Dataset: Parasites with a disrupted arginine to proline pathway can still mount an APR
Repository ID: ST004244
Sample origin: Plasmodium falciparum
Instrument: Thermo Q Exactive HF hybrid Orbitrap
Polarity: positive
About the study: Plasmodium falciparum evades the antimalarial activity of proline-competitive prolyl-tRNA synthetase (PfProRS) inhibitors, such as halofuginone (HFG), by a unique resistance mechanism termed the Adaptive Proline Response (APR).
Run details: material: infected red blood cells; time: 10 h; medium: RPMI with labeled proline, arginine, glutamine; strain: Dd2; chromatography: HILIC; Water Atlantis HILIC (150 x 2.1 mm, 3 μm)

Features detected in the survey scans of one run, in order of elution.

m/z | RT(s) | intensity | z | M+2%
102.128 | 514 | 6.3e5 | - | -
195.088 | 514 | 5.0e5 | - | -
125.986 | 514 | 4.4e5 | 1 | -
139.988 | 514 | 4.4e5 | 1 | -
146.980 | 514 | 4.1e5 | - | -
74.096 | 514 | 2.8e6 | - | -
195.087 | 515 | 4.8e5 | - | -
158.027 | 515 | 2.2e6 | - | -
216.085 | 515 | 1.1e6 | - | -
141.000 | 515 | 7.3e5 | - | -
118.065 | 515 | 6.6e5 | - | -
440.138 | 515 | 4.2e5 | 1 | -
100.075 | 516 | 3.1e6 | 1 | -
144.982 | 516 | 1.0e6 | - | -
102.128 | 516 | 6.2e5 | - | -
160.097 | 516 | 5.1e5 | 1 | -
100.075 | 517 | 2.9e6 | - | -
74.096 | 517 | 2.9e6 | - | -
142.948 | 517 | 9.9e5 | - | -
164.930 | 517 | 5.8e5 | - | -
104.107 | 518 | 2.2e6 | - | -
175.053 | 518 | 7.3e5 | 1 | -
186.981 | 518 | 6.3e5 | - | -
163.133 | 518 | 4.3e5 | - | -
142.948 | 518 | 8.8e5 | - | -
139.988 | 518 | 4.9e5 | - | -
195.087 | 518 | 4.5e5 | - | -
74.096 | 519 | 2.8e6 | - | -
143.959 | 519 | 6.8e5 | - | -
100.075 | 519 | 3.1e6 | - | -
163.133 | 519 | 4.0e5 | - | -
195.088 | 520 | 4.7e5 | - | -
146.980 | 520 | 4.0e5 | - | -
144.982 | 520 | 9.4e5 | - | -
158.027 | 520 | 2.0e6 | - | -
216.085 | 520 | 1.1e6 | - | -
143.959 | 520 | 7.5e5 | - | -
141.000 | 520 | 7.4e5 | - | -
102.128 | 520 | 6.2e5 | - | -
100.076 | 521 | 3.0e6 | - | -
255.100 | 521 | 1.4e6 | 1 | 5
186.981 | 521 | 7.3e5 | - | -
139.988 | 521 | 5.4e5 | - | -
195.088 | 521 | 4.6e5 | - | -
146.980 | 521 | 4.0e5 | - | -
100.075 | 522 | 3.0e6 | - | -
102.128 | 522 | 6.1e5 | - | -
184.985 | 522 | 1.8e6 | - | -
140.996 | 522 | 4.6e5 | - | -
100.075 | 523 | 3.0e6 | - | -
74.096 | 523 | 2.7e6 | - | -
124.087 | 523 | 1.2e6 | - | -
199.188 | 523 | 6.7e5 | 1 | -
90.976 | 523 | 5.9e5 | - | -
164.930 | 523 | 5.7e5 | - | -
118.065 | 524 | 6.2e5 | - | -
102.128 | 524 | 6.4e5 | - | -
210.196 | 524 | 6.0e5 | - | -
142.948 | 524 | 6.7e5 | - | -
151.035 | 524 | 8.6e5 | - | -
140.996 | 524 | 3.9e5 | - | -
100.075 | 525 | 3.1e6 | - | -
187.225 | 525 | 1.3e6 | - | -
74.096 | 525 | 2.7e6 | - | -
210.196 | 525 | 8.5e5 | - | -
139.988 | 525 | 4.9e5 | - | -
151.035 | 525 | 2.5e6 | - | -
125.986 | 525 | 3.9e5 | - | -
100.075 | 526 | 3.1e6 | 1 | -
74.096 | 526 | 2.5e6 | - | -
144.982 | 526 | 9.5e5 | - | -
118.086 | 526 | 9.2e5 | - | -
118.065 | 526 | 6.8e5 | - | -
110.009 | 527 | 1.7e6 | - | -
221.169 | 527 | 9.8e5 | 2 | -
152.036 | 527 | 5.4e5 | - | -
163.133 | 527 | 4.4e5 | - | -
118.086 | 527 | 9.6e5 | - | -
153.033 | 527 | 6.1e5 | 1 | -
139.988 | 527 | 5.0e5 | - | -
110.009 | 528 | 2.0e6 | 1 | -
279.093 | 528 | 1.0e6 | - | -
172.133 | 528 | 6.7e5 | - | -
100.075 | 528 | 3.1e6 | - | -
530.281 | 528 | 5.3e5 | 1 | 5
195.088 | 528 | 4.5e5 | - | -
146.980 | 528 | 4.2e5 | - | -
130.159 | 528 | 6.7e5 | - | -
118.065 | 528 | 6.1e5 | - | -
163.133 | 528 | 3.8e5 | - | -
158.027 | 529 | 1.8e6 | - | -
128.019 | 529 | 1.3e6 | 1 | 1
196.181 | 529 | 2.8e6 | - | -
118.086 | 529 | 9.5e5 | - | -
124.087 | 530 | 1.1e6 | - | -
199.188 | 530 | 6.5e5 | - | -
128.019 | 530 | 1.2e6 | - | -
118.065 | 530 | 6.6e5 | - | -
104.107 | 530 | 4.7e5 | - | -
197.184 | 530 | 4.1e5 | - | -
141.000 | 530 | 6.9e5 | - | -
158.027 | 530 | 2.0e6 | - | -
216.085 | 530 | 1.1e6 | - | -
100.075 | 531 | 2.9e6 | - | -
124.087 | 531 | 1.0e6 | - | -
199.188 | 531 | 6.6e5 | 1 | -
195.088 | 531 | 4.5e5 | - | -
194.115 | 531 | 6.8e5 | - | -
102.128 | 531 | 6.6e5 | - | -
74.096 | 532 | 2.7e6 | - | -
163.133 | 532 | 4.4e5 | - | -
152.036 | 532 | 4.4e5 | - | -
194.154 | 532 | 3.9e5 | - | -
158.027 | 533 | 1.9e6 | - | -
118.086 | 533 | 1.3e6 | - | -
128.019 | 533 | 1.0e6 | - | -
102.128 | 533 | 6.3e5 | - | -
196.169 | 533 | 3.6e6 | - | -
100.075 | 533 | 3.2e6 | - | -
74.096 | 533 | 2.7e6 | - | -
279.093 | 533 | 1.1e6 | - | -
124.087 | 533 | 9.9e5 | - | -
130.159 | 533 | 7.3e5 | - | -
141.000 | 533 | 7.0e5 | - | -
118.065 | 533 | 6.8e5 | - | -
143.959 | 533 | 5.5e5 | - | -
125.986 | 533 | 9.5e5 | - | -
128.019 | 534 | 9.8e5 | - | -
151.035 | 534 | 2.8e6 | - | -
74.096 | 534 | 2.8e6 | - | -
90.976 | 534 | 4.8e5 | - | -
118.086 | 534 | 1.4e6 | - | -
167.013 | 534 | 1.1e6 | - | -
146.117 | 535 | 2.0e6 | - | -
158.027 | 535 | 2.0e6 | - | -
187.225 | 535 | 1.1e6 | - | -
143.997 | 535 | 5.7e5 | - | -
128.019 | 535 | 8.8e5 | - | -
118.086 | 535 | 1.7e6 | - | -
144.982 | 535 | 7.8e5 | - | -
196.169 | 535 | 3.5e6 | - | -
184.985 | 535 | 9.2e5 | - | -
152.947 | 535 | 4.6e5 | - | -
146.980 | 535 | 4.0e5 | - | -
141.000 | 536 | 6.8e5 | - | -
102.128 | 536 | 6.4e5 | - | -
195.088 | 536 | 4.5e5 | - | -
124.087 | 536 | 9.7e5 | - | -
130.159 | 536 | 7.2e5 | - | -
84.960 | 537 | 2.9e6 | - | -
216.085 | 537 | 1.2e6 | - | -
118.065 | 537 | 7.0e5 | - | -
167.013 | 537 | 3.0e6 | - | -
118.086 | 537 | 2.6e6 | - | -
204.123 | 537 | 4.7e5 | - | -
162.112 | 537 | 8.3e5 | - | -
158.027 | 538 | 2.4e6 | - | -
143.997 | 538 | 1.3e6 | - | -
100.075 | 538 | 3.2e6 | - | -
110.009 | 538 | 1.1e6 | - | -
102.128 | 538 | 6.7e5 | - | -
195.088 | 538 | 4.3e5 | - | -
146.980 | 538 | 4.6e5 | - | -
74.096 | 539 | 2.6e6 | - | -
130.159 | 539 | 6.7e5 | - | -
84.960 | 539 | 3.4e6 | 1 | -
216.085 | 539 | 1.2e6 | - | -
141.000 | 539 | 8.3e5 | - | -
163.133 | 540 | 4.4e5 | - | -
195.088 | 540 | 4.5e5 | - | -
196.169 | 541 | 3.4e6 | - | -
74.096 | 541 | 2.5e6 | - | -
187.225 | 541 | 1.4e6 | - | -
143.997 | 541 | 1.3e6 | - | -
144.982 | 541 | 9.3e5 | - | -
184.985 | 541 | 7.3e5 | - | -
188.128 | 541 | 7.2e5 | - | -
130.159 | 541 | 6.9e5 | - | -
177.957 | 541 | 4.0e5 | - | -
146.980 | 541 | 3.9e5 | - | -
187.225 | 542 | 1.1e6 | - | -
151.035 | 542 | 1.0e6 | - | -
124.087 | 542 | 9.1e5 | - | -
140.068 | 543 | 1.2e6 | - | -
138.055 | 543 | 4.4e5 | - | -
100.076 | 543 | 2.9e6 | - | -
84.960 | 543 | 3.3e6 | - | -
131.118 | 543 | 5.1e5 | - | -
140.068 | 543 | 1.3e6 | - | -
124.087 | 543 | 9.1e5 | - | -
152.947 | 543 | 8.0e5 | 1 | -
130.159 | 543 | 6.9e5 | - | -
220.934 | 543 | 4.0e5 | - | -
100.075 | 544 | 3.1e6 | - | -
84.960 | 544 | 3.2e6 | - | -
143.997 | 544 | 1.3e6 | - | -
151.035 | 544 | 8.4e5 | - | -
152.947 | 545 | 6.7e5 | 1 | -
158.027 | 545 | 2.0e6 | - | -
216.085 | 545 | 1.2e6 | - | -
141.000 | 545 | 7.0e5 | - | -
130.159 | 545 | 7.3e5 | - | -
119.090 | 546 | 9.2e5 | - | -
196.169 | 546 | 3.5e6 | - | -
144.982 | 546 | 8.5e5 | - | -
100.075 | 546 | 3.2e6 | - | -
84.960 | 546 | 3.1e6 | - | -
102.128 | 546 | 6.8e5 | - | -
177.957 | 546 | 3.9e5 | - | -
151.035 | 546 | 6.5e5 | - | -
84.960 | 547 | 3.4e6 | - | -
74.096 | 547 | 2.5e6 | - | -
102.128 | 547 | 6.3e5 | - | -
158.027 | 548 | 2.2e6 | - | -
216.085 | 548 | 1.1e6 | - | -
74.096 | 548 | 2.3e6 | - | -
144.982 | 548 | 9.0e5 | - | -
102.128 | 548 | 6.8e5 | - | -
152.947 | 548 | 5.8e5 | - | -
184.985 | 548 | 5.5e5 | - | -
146.980 | 548 | 4.7e5 | - | -
124.087 | 548 | 9.4e5 | - | -
130.159 | 548 | 7.1e5 | - | -
100.075 | 549 | 3.2e6 | - | -
196.169 | 549 | 3.3e6 | - | -
140.068 | 549 | 1.2e6 | - | -
156.042 | 549 | 4.6e5 | - | -
199.188 | 549 | 6.4e5 | - | -
84.960 | 550 | 3.0e6 | - | -
158.027 | 551 | 2.3e6 | - | -
216.085 | 551 | 1.2e6 | - | -
195.088 | 551 | 4.4e5 | - | -
140.068 | 551 | 6.9e5 | - | -
102.128 | 551 | 6.4e5 | - | -
146.980 | 551 | 3.8e5 | - | -
84.960 | 551 | 3.1e6 | - | -
100.075 | 551 | 2.9e6 | - | -
141.000 | 551 | 8.2e5 | - | -
199.188 | 552 | 6.3e5 | - | -
146.980 | 552 | 3.8e5 | - | -
119.090 | 552 | 5.9e5 | - | -
102.128 | 553 | 6.8e5 | - | -
195.088 | 553 | 4.1e5 | - | -
196.169 | 553 | 3.5e6 | - | -
124.087 | 553 | 8.4e5 | - | -
199.188 | 553 | 7.1e5 | 1 | -
152.947 | 553 | 5.9e5 | - | -
100.075 | 553 | 3.2e6 | - | -
74.096 | 553 | 2.5e6 | - | -
130.159 | 554 | 7.0e5 | - | -
216.085 | 555 | 1.3e6 | - | -
163.133 | 555 | 3.8e5 | - | -
196.169 | 555 | 3.6e6 | - | -
143.997 | 555 | 1.1e6 | - | -
102.128 | 555 | 6.7e5 | - | -
152.947 | 556 | 5.3e5 | - | -
100.075 | 556 | 3.3e6 | - | -
167.013 | 556 | 3.0e6 | - | -
124.087 | 556 | 8.6e5 | - | -
102.128 | 556 | 6.5e5 | - | -
144.982 | 556 | 9.1e5 | - | -
157.170 | 556 | 8.5e5 | - | -
130.159 | 556 | 7.0e5 | - | -
167.013 | 557 | 2.6e6 | - | -
141.000 | 557 | 6.7e5 | - | -
118.065 | 557 | 6.5e5 | - | -
100.075 | 557 | 3.2e6 | - | -
158.027 | 557 | 1.8e6 | - | -
216.085 | 557 | 1.0e6 | - | -
144.982 | 557 | 8.2e5 | - | -
157.170 | 558 | 2.6e6 | 1 | -
146.980 | 558 | 3.7e5 | - | -
100.075 | 558 | 3.1e6 | - | -
74.096 | 558 | 2.2e6 | - | -
175.119 | 558 | 6.0e5 | - | -
163.133 | 558 | 5.4e5 | - | -
216.085 | 558 | 1.0e6 | - | -
196.169 | 559 | 3.4e6 | - | -
84.960 | 559 | 2.4e6 | - | -
157.170 | 559 | 2.8e6 | - | -
74.096 | 559 | 2.4e6 | - | -
187.225 | 559 | 1.3e6 | - | -
124.087 | 559 | 8.2e5 | - | -
195.088 | 559 | 4.4e5 | - | -
118.065 | 559 | 6.9e5 | - | -
158.027 | 560 | 2.2e6 | - | -
141.000 | 560 | 7.8e5 | - | -
102.128 | 560 | 6.5e5 | - | -
199.188 | 560 | 6.4e5 | - | -
664.115 | 560 | 7.6e5 | 1 | -
199.101 | 560 | 7.3e5 | - | -
84.960 | 561 | 2.1e6 | - | -
100.075 | 561 | 3.3e6 | - | -
144.982 | 561 | 8.0e5 | - | -
172.133 | 561 | 6.1e5 | - | -
199.101 | 561 | 9.0e5 | - | -
178.116 | 561 | 5.9e5 | 1 | -
142.026 | 561 | 3.8e5 | - | -
74.096 | 561 | 2.4e6 | - | -
176.122 | 561 | 1.7e6 | - | -
143.997 | 561 | 7.8e5 | - | -
176.116 | 561 | 4.4e5 | - | -
294.197 | 562 | 7.2e5 | 1 | -
353.230 | 562 | 6.1e5 | 1 | -
152.947 | 562 | 3.9e5 | - | -
196.169 | 563 | 3.5e6 | - | -
118.086 | 563 | 3.2e6 | - | -
178.122 | 563 | 2.6e6 | - | -
199.101 | 563 | 9.2e5 | 1 | -
247.166 | 563 | 9.1e5 | - | -
130.159 | 563 | 7.1e5 | - | -
216.085 | 563 | 1.3e6 | - | -
141.000 | 563 | 8.3e5 | - | -
163.133 | 563 | 4.6e5 | - | -
158.027 | 563 | 2.5e6 | - | -
74.096 | 564 | 2.3e6 | - | -
143.997 | 564 | 7.9e5 | - | -
102.128 | 564 | 7.6e5 | - | -
144.102 | 564 | 2.0e6 | - | -
123.055 | 564 | 3.7e5 | - | -
141.000 | 564 | 8.1e5 | - | -
130.159 | 564 | 7.0e5 | - | -
84.960 | 565 | 1.9e6 | - | -
216.085 | 565 | 1.2e6 | - | -
156.077 | 565 | 6.4e5 | - | -
118.086 | 565 | 2.8e6 | - | -
187.225 | 565 | 1.4e6 | - | -
124.087 | 565 | 8.6e5 | - | -
172.133 | 565 | 6.4e5 | - | -
74.096 | 565 | 2.3e6 | - | -
118.071 | 565 | 1.4e6 | - | -
133.097 | 565 | 1.0e6 | - | -
143.997 | 565 | 7.6e5 | - | -
156.077 | 566 | 9.3e5 | - | -
115.087 | 566 | 3.7e5 | - | -
100.075 | 566 | 3.1e6 | - | -
117.087 | 566 | 1.5e6 | - | -
144.982 | 566 | 8.2e5 | - | -
195.087 | 566 | 4.0e5 | - | -
143.996 | 566 | 6.0e5 | - | -
196.169 | 567 | 3.6e6 | - | -
176.122 | 567 | 9.7e5 | 1 | 34
130.159 | 567 | 6.7e5 | - | -
156.077 | 567 | 1.6e6 | - | -
214.093 | 567 | 4.0e5 | - | -
157.079 | 568 | 9.6e5 | - | -
118.086 | 568 | 2.9e6 | - | -
119.074 | 568 | 6.4e5 | 1 | -
102.128 | 568 | 6.6e5 | - | -
196.169 | 568 | 3.4e6 | - | -
115.087 | 568 | 3.3e6 | - | -
172.133 | 568 | 6.7e5 | - | -
117.074 | 569 | 1.8e6 | - | -
119.074 | 569 | 7.3e5 | - | -
71.062 | 569 | 6.3e5 | 1 | -
70.065 | 569 | 4.5e5 | - | -
158.027 | 569 | 2.0e6 | - | -
141.000 | 569 | 7.8e5 | - | -
155.079 | 569 | 7.5e5 | - | -
136.101 | 569 | 9.3e5 | - | -
199.188 | 569 | 6.1e5 | 1 | -
100.075 | 570 | 3.2e6 | - | -
72.081 | 570 | 1.5e6 | - | -
157.079 | 570 | 1.3e6 | 1 | -
178.122 | 570 | 1.1e6 | - | -
144.982 | 570 | 7.5e5 | - | -
71.062 | 570 | 5.2e5 | - | -
72.081 | 570 | 3.2e6 | - | -
89.107 | 570 | 1.5e6 | - | -
73.078 | 570 | 4.5e5 | - | -
117.074 | 570 | 1.1e6 | - | -
118.086 | 571 | 2.8e6 | - | -
100.075 | 571 | 3.2e6 | - | -
167.013 | 571 | 1.7e6 | - | -
143.997 | 571 | 5.8e5 | - | -
74.096 | 571 | 2.1e6 | - | -
90.104 | 571 | 7.6e5 | - | -
73.078 | 572 | 1.2e6 | - | -
130.086 | 572 | 3.5e6 | - | -
158.027 | 572 | 2.2e6 | - | -
84.081 | 573 | 2.3e6 | - | -
129.102 | 573 | 6.3e5 | - | -
117.087 | 573 | 3.3e6 | - | -
115.087 | 573 | 2.0e6 | - | -
189.134 | 573 | 1.4e6 | - | -
117.074 | 573 | 1.1e6 | - | -
157.079 | 573 | 1.1e6 | 1 | -
191.076 | 573 | 8.3e5 | - | -
119.074 | 573 | 4.7e5 | - | -
73.078 | 573 | 1.6e6 | - | -
216.085 | 574 | 1.2e6 | - | -
118.086 | 574 | 2.4e6 | - | -
158.027 | 574 | 2.2e6 | - | -
90.104 | 574 | 1.4e6 | - | -
74.096 | 574 | 2.0e6 | - | -
115.087 | 574 | 2.0e6 | - | -
156.077 | 574 | 8.4e5 | - | -
71.062 | 574 | 4.3e5 | - | -
216.085 | 575 | 1.3e6 | - | -
359.163 | 575 | 6.2e5 | - | -
